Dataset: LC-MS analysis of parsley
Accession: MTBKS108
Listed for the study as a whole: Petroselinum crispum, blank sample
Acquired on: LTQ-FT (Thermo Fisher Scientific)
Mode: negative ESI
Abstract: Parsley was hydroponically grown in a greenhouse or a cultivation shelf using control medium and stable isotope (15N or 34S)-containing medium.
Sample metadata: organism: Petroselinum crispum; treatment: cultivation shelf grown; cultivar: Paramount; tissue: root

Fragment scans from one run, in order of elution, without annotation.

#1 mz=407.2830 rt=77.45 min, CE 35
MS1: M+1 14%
389.378 <999>
343.269 <220>
361.204 <94>
310.879 <47>
329.295 <38>
314.287 <19>
327.214 <18>
363.197 <15>

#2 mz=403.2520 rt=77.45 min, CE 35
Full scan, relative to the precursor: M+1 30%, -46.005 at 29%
357.219 <999>
339.293 <246>
385.355 <125>
359.296 <97>
367.177 <47>
273.334 <21>
341.301 <15>
193.001 <14>
159.184 <14>
309.134 <13>
307.212 <13>
187.008 <13>
374.753 <11>
298.100 <10>
388.064 <10>

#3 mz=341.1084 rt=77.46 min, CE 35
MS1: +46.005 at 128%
323.204 <999>
178.943 <733>
325.239 <382>
297.214 <340>
160.941 <189>
295.120 <141>
142.988 <122>
112.977 <106>
183.048 <96>
311.249 <69>
149.030 <64>
324.283 <60>
257.059 <58>
213.064 <57>
255.306 <54>
313.363 <48>
305.284 <47>
285.094 <46>
208.943 <45>
212.118 <44>
253.194 <42>
101.003 <40>
217.163 <30>
273.000 <27>
130.905 <27>
254.138 <27>
270.698 <27>
294.216 <26>
309.384 <25>
211.127 <24>
198.775 <23>
223.263 <21>
206.949 <19>
219.931 <19>
176.837 <17>
298.063 <17>

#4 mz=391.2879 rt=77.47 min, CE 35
345.306 <999>
373.372 <231>
327.329 <164>
337.169 <128>
363.166 <80>
305.015 <79>
313.316 <64>
355.198 <57>
319.272 <52>
348.871 <51>
299.247 <48>
347.660 <47>
288.965 <39>
333.292 <31>
342.051 <25>
291.948 <23>
334.261 <22>
295.079 <21>
316.882 <20>
346.967 <17>
159.975 <17>
167.050 <16>
247.190 <14>
324.820 <14>
171.115 <13>
361.350 <12>
263.252 <11>
208.825 <11>
320.891 <11>

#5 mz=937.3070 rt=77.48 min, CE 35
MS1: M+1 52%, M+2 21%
625.349 <999>
817.265 <925>
679.379 <745>
773.173 <727>
799.303 <204>
745.238 <147>
461.286 <118>
653.114 <116>
697.227 <84>
366.064 <73>
816.645 <64>
609.325 <48>
893.120 <41>
623.164 <38>
611.324 <35>
798.207 <32>
818.649 <31>
867.869 <22>
581.647 <21>
297.186 <21>
759.546 <19>
639.161 <19>
505.208 <18>
773.775 <16>
487.243 <15>
877.551 <15>
808.000 <15>
681.373 <15>
367.076 <14>
447.423 <14>
783.748 <13>
663.566 <13>
341.252 <13>
677.360 <12>
635.534 <12>
623.974 <12>

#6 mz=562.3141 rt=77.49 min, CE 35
502.415 <999>
269.189 <781>
431.169 <263>
544.390 <46>
443.358 <34>
510.508 <32>
277.345 <31>
174.996 <30>
516.251 <28>
533.824 <25>
524.671 <18>
518.384 <16>
333.089 <16>
519.203 <15>
223.798 <14>
474.481 <13>
466.450 <12>
486.889 <10>
530.043 <10>
413.682 <10>

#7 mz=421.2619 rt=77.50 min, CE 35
357.303 <999>
325.396 <753>
375.082 <673>
341.181 <584>
377.226 <518>
339.324 <380>
406.195 <373>
343.327 <206>
389.322 <171>
375.684 <135>
203.108 <114>
403.408 <107>
349.153 <103>
331.023 <94>
292.210 <92>
369.267 <90>
407.095 <80>
321.240 <76>
153.015 <64>
405.450 <63>
191.203 <57>
365.012 <53>
345.220 <53>
240.950 <51>
378.350 <42>
307.087 <42>
317.249 <40>
210.067 <40>
293.125 <38>
404.408 <29>
219.073 <27>
357.929 <27>
289.901 <25>
383.273 <25>
226.894 <24>
233.954 <16>

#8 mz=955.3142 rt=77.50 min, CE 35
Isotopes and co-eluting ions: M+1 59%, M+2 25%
487.217 <999>
488.381 <630>
938.298 <316>
804.259 <191>
896.393 <150>
936.262 <143>
888.499 <122>
666.176 <119>
835.430 <109>
501.430 <100>
313.298 <99>
894.180 <90>
770.734 <85>
836.585 <79>
503.789 <71>
613.118 <70>
912.115 <68>
696.982 <60>
817.330 <58>
818.170 <57>
353.367 <54>
874.789 <53>
893.542 <52>
464.004 <47>
492.548 <45>
684.145 <45>
574.761 <42>
851.844 <34>
524.561 <33>
826.262 <33>
642.516 <33>
819.569 <32>
665.074 <32>
306.061 <30>
847.272 <25>
697.940 <25>

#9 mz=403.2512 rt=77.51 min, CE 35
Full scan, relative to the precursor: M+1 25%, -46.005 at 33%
357.249 <999>
339.285 <403>
359.383 <206>
385.424 <193>
341.252 <54>
367.412 <39>
205.083 <39>
314.180 <22>
389.247 <18>
241.258 <17>
276.125 <15>
369.398 <14>
317.300 <14>
201.106 <12>
395.294 <12>

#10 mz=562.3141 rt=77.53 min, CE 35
502.383 <999>
269.153 <624>
431.247 <119>
503.167 <47>
443.280 <40>
311.045 <31>
371.231 <27>
516.127 <25>
448.476 <22>
277.340 <17>
413.363 <17>
526.235 <13>
472.312 <13>
508.343 <11>
524.371 <11>

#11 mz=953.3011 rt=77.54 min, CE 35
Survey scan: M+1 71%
834.276 <999>
816.384 <478>
503.211 <439>
818.217 <427>
833.409 <358>
504.346 <328>
815.620 <191>
910.625 <185>
817.370 <179>
876.869 <150>
936.344 <137>
476.269 <128>
800.486 <109>
680.225 <102>
799.559 <97>
665.613 <91>
666.455 <88>
908.742 <85>
860.343 <82>
715.851 <77>
802.499 <71>
789.147 <69>
809.872 <60>
641.339 <55>
628.801 <49>
777.363 <48>
935.372 <46>
650.414 <45>
909.480 <38>
894.648 <38>
859.165 <36>
790.425 <33>
610.349 <33>
914.836 <31>
329.054 <30>
930.747 <30>

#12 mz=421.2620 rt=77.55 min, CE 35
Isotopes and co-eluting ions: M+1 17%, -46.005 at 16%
357.398 <999>
403.453 <935>
339.393 <327>
377.146 <319>
325.244 <201>
406.498 <176>
374.793 <161>
241.199 <149>
329.239 <110>
227.192 <104>
362.229 <86>
341.389 <84>
349.294 <80>
379.399 <77>
391.210 <74>
182.917 <58>
385.174 <53>
359.284 <52>
332.725 <46>
253.303 <40>
248.214 <34>
404.159 <30>
355.886 <29>
335.394 <28>
293.117 <27>
299.197 <26>
251.277 <24>
343.328 <24>
143.070 <19>
292.113 <19>
266.975 <19>
323.364 <17>
373.361 <17>
169.164 <16>
266.302 <15>
237.108 <14>

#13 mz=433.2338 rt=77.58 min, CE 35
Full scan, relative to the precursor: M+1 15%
357.349 <999>
389.354 <808>
405.288 <109>
401.269 <107>
415.233 <67>
306.235 <51>
387.274 <46>
371.272 <32>
152.948 <24>
287.130 <23>
358.352 <23>
274.092 <21>
207.068 <15>

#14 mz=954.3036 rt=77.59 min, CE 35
816.282 <999>
834.250 <897>
833.114 <672>
503.233 <580>
504.216 <423>
814.900 <325>
818.283 <322>
817.347 <257>
679.355 <187>
680.318 <179>
936.615 <172>
665.418 <125>
860.231 <86>
531.360 <73>
654.816 <68>
678.186 <67>
842.380 <64>
638.370 <60>
831.522 <56>
796.404 <51>
669.490 <48>
564.164 <45>
909.595 <43>
835.018 <43>
926.789 <40>
607.097 <40>
762.135 <36>
912.122 <36>
636.677 <35>
923.021 <34>
643.174 <33>
474.793 <33>
600.421 <33>
712.310 <32>
565.604 <32>
696.938 <32>

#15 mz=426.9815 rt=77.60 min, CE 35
343.052 <999>
363.191 <61>
382.924 <48>
409.161 <34>
390.270 <27>
381.148 <15>
408.297 <11>
354.081 <10>

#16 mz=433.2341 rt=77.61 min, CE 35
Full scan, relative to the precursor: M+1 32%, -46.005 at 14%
357.297 <999>
389.288 <871>
401.229 <109>
405.261 <99>
306.345 <75>
415.166 <48>
153.117 <46>
358.420 <45>
274.263 <38>
387.318 <29>
239.127 <26>
206.816 <22>
288.093 <16>
345.313 <14>
273.292 <13>
346.367 <10>

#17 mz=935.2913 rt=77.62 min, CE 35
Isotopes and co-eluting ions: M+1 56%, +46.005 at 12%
797.368 <999>
677.384 <57>
623.233 <40>
891.401 <35>
771.325 <33>
607.379 <30>
917.179 <17>
757.380 <16>
890.571 <15>
815.259 <14>
787.272 <13>
561.507 <12>
547.091 <12>
900.818 <10>

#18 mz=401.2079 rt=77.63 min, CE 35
357.386 <999>
272.291 <175>
203.072 <161>
271.264 <152>
314.282 <98>
355.305 <93>
165.115 <86>
383.351 <81>
229.150 <57>
234.274 <54>
255.209 <47>
192.115 <46>
246.152 <46>
254.124 <39>
286.281 <37>
193.026 <36>
339.234 <34>
317.094 <29>
186.078 <29>
167.198 <22>
232.198 <20>
245.125 <20>
147.040 <18>
247.235 <17>
295.235 <15>
340.307 <12>
179.138 <11>
384.084 <10>

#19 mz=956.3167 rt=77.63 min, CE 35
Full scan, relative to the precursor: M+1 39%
488.446 <999>
938.400 <846>
487.368 <617>
912.471 <249>
357.225 <194>
934.413 <193>
287.838 <171>
817.956 <170>
804.248 <153>
684.289 <137>
836.414 <128>
818.564 <124>
768.341 <116>
563.431 <105>
680.816 <101>
665.550 <98>
835.225 <90>
937.204 <75>
771.758 <74>
503.261 <73>
464.158 <71>
874.648 <63>
518.237 <48>
614.706 <48>
878.684 <44>
271.239 <43>
546.336 <38>
803.166 <35>
740.962 <34>
313.015 <28>

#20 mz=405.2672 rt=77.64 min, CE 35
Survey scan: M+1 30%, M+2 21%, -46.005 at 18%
389.399 <999>
343.296 <190>
361.268 <141>
329.386 <42>
310.915 <34>
335.336 <17>
330.387 <16>
324.839 <13>
152.843 <13>
315.329 <11>
379.054 <11>
287.124 <10>

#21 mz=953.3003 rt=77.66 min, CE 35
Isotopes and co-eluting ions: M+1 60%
833.256 <999>
815.494 <675>
503.287 <598>
817.144 <300>
679.140 <197>
799.307 <121>
814.868 <105>
935.366 <92>
934.706 <73>
635.230 <59>
623.162 <46>
909.537 <45>
908.620 <40>
463.346 <36>
651.136 <35>
625.295 <34>
445.373 <32>
329.355 <30>
745.100 <29>
677.182 <29>
849.014 <28>
823.714 <26>
697.149 <26>
711.187 <26>
801.454 <26>
944.257 <22>
489.211 <21>
306.138 <21>
607.295 <21>
564.477 <19>
869.813 <19>
773.374 <18>
719.627 <18>
681.161 <18>
897.941 <16>
761.734 <14>

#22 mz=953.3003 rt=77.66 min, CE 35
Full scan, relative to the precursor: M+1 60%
487.229 <999>
817.311 <402>
835.280 <321>
937.126 <200>
816.295 <166>
886.210 <124>
818.165 <106>
946.927 <96>
819.340 <93>
682.797 <92>
834.144 <85>
638.317 <83>
523.632 <79>
894.205 <78>
463.389 <77>
801.379 <77>
667.657 <76>
504.361 <74>
665.421 <71>
627.238 <69>
803.157 <60>
640.948 <59>
798.627 <58>
367.078 <54>
870.912 <54>
670.659 <53>
799.415 <53>
341.910 <46>
823.779 <45>
895.310 <45>
568.430 <44>
680.207 <42>
741.208 <40>
796.416 <39>
911.565 <38>
461.308 <37>

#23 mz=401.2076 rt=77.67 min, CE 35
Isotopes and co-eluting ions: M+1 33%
357.344 <999>
272.197 <203>
203.237 <192>
165.128 <112>
383.321 <108>
271.170 <100>
314.231 <96>
274.235 <60>
246.098 <50>
255.175 <47>
355.311 <42>
254.191 <41>
340.257 <41>
193.031 <39>
192.070 <38>
234.255 <37>
232.173 <33>
189.145 <30>
339.293 <28>
166.912 <22>
229.232 <21>
245.149 <20>
186.151 <20>
249.016 <18>
384.396 <17>
206.242 <15>
146.862 <13>
230.243 <12>
205.037 <11>
365.102 <11>

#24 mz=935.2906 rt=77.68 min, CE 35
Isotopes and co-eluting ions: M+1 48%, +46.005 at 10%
797.261 <999>
787.332 <115>
677.336 <82>
815.319 <65>
771.362 <55>
623.213 <27>
890.402 <19>
651.084 <18>
743.324 <18>
607.173 <16>
907.116 <10>

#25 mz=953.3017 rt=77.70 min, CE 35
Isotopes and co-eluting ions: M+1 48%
815.348 <999>
833.268 <933>
503.252 <771>
679.280 <368>
935.210 <233>
607.273 <226>
909.285 <186>
817.097 <162>
788.960 <138>
678.582 <126>
487.434 <97>
859.208 <96>
625.448 <76>
923.355 <72>
799.399 <57>
312.739 <52>
812.417 <49>
676.572 <47>
817.741 <43>
646.510 <41>
653.290 <37>
548.261 <36>
771.333 <36>
797.047 <32>
564.602 <32>
573.730 <32>
459.162 <31>
352.940 <30>
527.237 <30>
907.232 <30>
553.713 <29>
936.880 <29>
475.134 <27>
635.241 <23>
755.163 <23>
773.569 <22>

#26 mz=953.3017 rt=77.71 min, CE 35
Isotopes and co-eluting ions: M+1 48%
487.235 <999>
817.092 <642>
835.483 <298>
937.160 <211>
803.280 <188>
826.278 <167>
504.285 <163>
720.231 <117>
665.239 <112>
819.384 <86>
680.000 <85>
625.417 <77>
506.379 <69>
772.830 <68>
367.283 <65>
549.262 <61>
605.601 <51>
463.157 <50>
845.350 <48>
938.897 <43>
911.817 <41>
307.007 <41>
272.250 <40>
505.086 <34>
637.202 <33>
893.806 <32>
389.479 <31>
448.471 <29>
545.389 <28>
667.388 <27>
886.477 <27>
449.362 <27>
639.052 <26>
779.544 <24>
636.049 <24>
543.414 <23>

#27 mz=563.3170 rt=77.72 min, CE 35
269.061 <999>
503.243 <502>
431.234 <187>
270.137 <59>
443.293 <42>
311.176 <40>
516.558 <23>
432.146 <19>
527.382 <17>
517.357 <17>
277.280 <15>
429.367 <14>
165.040 <13>
341.205 <12>
545.086 <12>
401.234 <10>

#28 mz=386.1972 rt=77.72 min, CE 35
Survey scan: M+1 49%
127.961 <999>
368.383 <325>
342.265 <310>
340.269 <251>
369.252 <101>
371.339 <78>
350.056 <58>
324.171 <51>
189.971 <51>
180.144 <50>
135.069 <46>
308.338 <41>
297.948 <34>
192.163 <33>
314.373 <31>
339.072 <31>
257.282 <30>
225.230 <29>
293.266 <29>
352.236 <27>
258.201 <27>
218.147 <25>
138.159 <21>
291.138 <20>
158.941 <20>
326.342 <19>
367.365 <19>
311.321 <19>
358.196 <19>
270.253 <19>
231.193 <18>
259.315 <17>
187.003 <16>
148.067 <16>
203.150 <14>
310.376 <14>

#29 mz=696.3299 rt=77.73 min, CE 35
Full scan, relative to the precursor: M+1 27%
306.221 <999>
254.190 <421>
272.172 <389>
678.438 <359>
650.219 <198>
651.510 <140>
610.915 <137>
567.275 <136>
589.980 <129>
658.127 <110>
532.105 <107>
339.252 <102>
495.309 <95>
594.607 <93>
558.477 <88>
369.092 <84>
652.502 <72>
653.397 <67>
313.292 <66>
664.982 <63>
392.333 <60>
632.197 <54>
679.105 <53>
366.060 <51>
279.336 <51>
239.115 <46>
236.090 <45>
396.335 <35>
607.348 <32>
526.237 <30>
518.325 <29>
668.377 <22>
498.354 <21>

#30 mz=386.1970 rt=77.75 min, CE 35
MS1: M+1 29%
127.985 <999>
342.309 <288>
340.096 <236>
368.288 <114>
314.379 <82>
257.233 <81>
349.296 <70>
371.407 <70>
324.399 <64>
215.998 <61>
367.406 <55>
258.877 <48>
298.170 <40>
326.247 <33>
350.279 <33>
189.927 <27>
353.259 <25>
316.081 <23>
110.028 <23>
242.166 <21>
176.175 <20>
315.153 <19>
358.205 <19>
192.001 <17>
312.056 <17>
208.095 <17>
193.037 <15>
370.087 <15>
213.836 <13>
232.105 <13>
179.901 <12>
164.142 <12>
147.918 <11>
346.157 <11>
295.871 <11>

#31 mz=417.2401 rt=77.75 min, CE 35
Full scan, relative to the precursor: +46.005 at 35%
385.289 <999>
373.328 <270>
272.210 <172>
399.212 <77>
371.104 <45>
221.190 <35>
207.154 <33>
290.311 <19>
205.113 <12>
402.378 <11>

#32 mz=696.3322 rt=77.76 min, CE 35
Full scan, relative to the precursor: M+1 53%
306.164 <999>
272.213 <598>
423.256 <242>
610.678 <210>
567.498 <202>
254.086 <195>
678.005 <162>
633.440 <151>
506.094 <133>
678.840 <128>
690.491 <105>
436.013 <86>
649.837 <84>
625.295 <81>
648.360 <64>
529.922 <63>
522.975 <57>
659.660 <55>
687.186 <54>
617.448 <53>
440.256 <42>
549.491 <37>
652.720 <37>
650.470 <37>
576.225 <31>
616.354 <26>
653.519 <26>
287.885 <25>
599.565 <21>
542.112 <12>

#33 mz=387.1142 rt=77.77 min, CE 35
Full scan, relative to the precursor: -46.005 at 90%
341.129 <999>
343.324 <373>
128.006 <242>
272.336 <79>
128.906 <72>
369.426 <71>
342.337 <68>
257.244 <49>
358.027 <37>
303.285 <34>
300.284 <31>
247.109 <17>
353.376 <16>
355.395 <16>
359.099 <15>
179.949 <15>
130.952 <15>
286.253 <15>
285.133 <14>
313.293 <14>
203.032 <13>
324.381 <13>
304.231 <13>
331.340 <13>
192.072 <12>
344.654 <12>
284.057 <12>
135.980 <11>
354.416 <10>

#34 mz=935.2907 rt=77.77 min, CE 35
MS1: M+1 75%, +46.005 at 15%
798.362 <999>
788.261 <595>
787.346 <278>
678.420 <271>
772.248 <268>
797.376 <257>
677.357 <183>
892.281 <116>
624.346 <76>
623.668 <68>
460.112 <67>
893.451 <61>
771.160 <49>
467.444 <48>
806.415 <45>
873.589 <44>
901.600 <39>
663.714 <38>
652.511 <36>
744.137 <35>
712.521 <34>
854.271 <32>
785.222 <30>
353.037 <29>
874.484 <28>
486.487 <28>
727.022 <28>
639.534 <27>
900.133 <27>
772.936 <26>
547.320 <26>
651.249 <25>
379.144 <22>
918.466 <22>
758.169 <21>
499.369 <19>

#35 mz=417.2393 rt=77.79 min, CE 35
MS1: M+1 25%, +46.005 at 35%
385.353 <999>
373.279 <175>
272.291 <114>
371.133 <41>
207.153 <33>
399.303 <32>
221.108 <29>
290.327 <25>
355.439 <16>
211.072 <15>
353.231 <13>
205.205 <11>

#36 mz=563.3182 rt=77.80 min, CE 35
269.050 <999>
503.372 <246>
431.258 <163>
311.016 <41>
502.666 <33>
443.133 <27>
413.332 <26>
270.100 <26>
545.319 <16>
371.158 <15>
444.330 <14>
546.259 <13>
518.247 <12>
519.451 <11>

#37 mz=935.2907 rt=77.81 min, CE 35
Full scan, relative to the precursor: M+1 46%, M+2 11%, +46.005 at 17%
788.340 <999>
798.333 <687>
678.244 <427>
787.410 <340>
772.089 <315>
677.233 <230>
816.338 <188>
624.462 <165>
797.465 <142>
652.370 <82>
807.603 <57>
908.010 <54>
866.551 <46>
566.569 <45>
799.709 <45>
630.672 <40>
756.235 <39>
401.037 <35>
728.465 <35>
618.419 <29>
891.724 <28>
579.046 <28>
443.512 <28>
651.440 <27>
815.227 <27>
590.090 <26>
416.067 <26>
772.776 <24>
444.303 <24>
664.145 <22>
757.387 <21>
921.515 <21>
552.418 <21>
486.237 <20>
525.216 <20>
580.395 <19>

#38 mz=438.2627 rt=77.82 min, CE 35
241.195 <999>
196.238 <30>

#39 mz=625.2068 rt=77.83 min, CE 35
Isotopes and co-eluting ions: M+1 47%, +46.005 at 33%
487.332 <999>
306.122 <34>
607.244 <22>
589.327 <12>
461.471 <10>

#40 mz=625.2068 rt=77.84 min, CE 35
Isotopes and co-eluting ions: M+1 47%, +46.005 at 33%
487.279 <999>
488.296 <801>
563.207 <26>
607.453 <25>
581.109 <19>
306.149 <16>
608.363 <14>
